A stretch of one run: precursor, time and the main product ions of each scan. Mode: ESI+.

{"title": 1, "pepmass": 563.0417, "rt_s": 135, "mz": [204.088, 271.033, 293.013, 294.009, 353.066, 442.077, 485.964, 488.595, 507.778, 524.756], "intensity": [10, 17, 100, 19, 12, 10, 11, 14, 10, 16]}

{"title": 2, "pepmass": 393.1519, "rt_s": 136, "mz": [127.095, 216.088, 240.090, 241.100, 300.106, 301.122, 313.998, 361.118, 362.133, 393.148], "intensity": [13, 75, 27, 18, 29, 18, 15, 12, 12, 100]}

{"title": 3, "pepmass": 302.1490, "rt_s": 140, "mz": [116.069, 132.082, 144.081, 159.091, 160.093, 170.059, 285.126, 286.123, 300.118, 302.146], "intensity": [22, 39, 11, 100, 15, 15, 82, 20, 16, 58]}

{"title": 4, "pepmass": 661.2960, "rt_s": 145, "mz": [126.055, 138.055, 168.063, 204.084, 244.127, 245.129, 366.141, 367.143, 438.994, 591.298], "intensity": [16, 59, 23, 100, 26, 13, 15, 33, 13, 21]}

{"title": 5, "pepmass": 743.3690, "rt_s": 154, "mz": [138.054, 168.066, 186.078, 204.086, 205.088, 215.115, 366.140, 501.407, 528.421, 545.294], "intensity": [17, 24, 23, 100, 17, 15, 15, 12, 15, 37]}

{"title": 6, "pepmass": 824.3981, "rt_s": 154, "mz": [138.055, 168.067, 186.079, 204.086, 366.139, 367.143, 505.310, 512.201, 545.292, 771.455], "intensity": [89, 31, 23, 100, 97, 22, 15, 15, 42, 17]}

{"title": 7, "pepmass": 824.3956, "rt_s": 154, "mz": [138.055, 168.065, 181.099, 186.074, 204.086, 366.137, 513.205, 545.295, 743.869, 771.466], "intensity": [78, 55, 22, 33, 100, 77, 37, 61, 23, 36]}

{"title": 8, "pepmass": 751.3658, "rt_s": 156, "mz": [138.055, 144.065, 168.063, 181.095, 186.076, 199.106, 204.084, 366.139, 367.144, 545.288], "intensity": [54, 21, 28, 16, 10, 11, 31, 100, 12, 17]}

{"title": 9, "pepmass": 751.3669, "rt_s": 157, "mz": [126.055, 138.054, 144.065, 168.065, 186.075, 199.108, 204.085, 366.139, 367.141, 545.296], "intensity": [15, 76, 11, 46, 17, 12, 82, 100, 22, 31]}

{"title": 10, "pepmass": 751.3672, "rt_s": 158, "mz": [126.054, 138.054, 168.065, 181.096, 186.077, 204.087, 366.140, 367.145, 545.290, 751.370], "intensity": [9, 54, 33, 10, 14, 46, 100, 10, 25, 10]}

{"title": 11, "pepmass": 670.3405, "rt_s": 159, "mz": [126.055, 138.055, 144.068, 168.064, 181.097, 186.077, 204.088, 205.088, 366.144, 545.295], "intensity": [19, 42, 28, 38, 15, 62, 100, 13, 19, 38]}

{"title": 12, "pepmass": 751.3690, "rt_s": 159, "mz": [138.054, 168.066, 186.075, 199.098, 204.087, 205.088, 366.137, 367.147, 545.296, 670.350], "intensity": [100, 46, 17, 12, 84, 13, 63, 18, 52, 15]}

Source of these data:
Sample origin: Homo sapiens
Instrument: impact
Preparation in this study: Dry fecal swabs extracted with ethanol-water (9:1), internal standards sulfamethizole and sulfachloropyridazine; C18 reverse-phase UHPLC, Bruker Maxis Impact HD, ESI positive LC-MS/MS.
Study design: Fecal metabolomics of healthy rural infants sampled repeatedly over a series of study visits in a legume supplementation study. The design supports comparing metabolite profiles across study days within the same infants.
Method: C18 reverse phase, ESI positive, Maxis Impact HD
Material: feces
Time: day 6
Clinical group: healthy
Extract: ethanol-water (9:1)
Data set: Malawi Legume Study
Tags: Stool, metabolomics
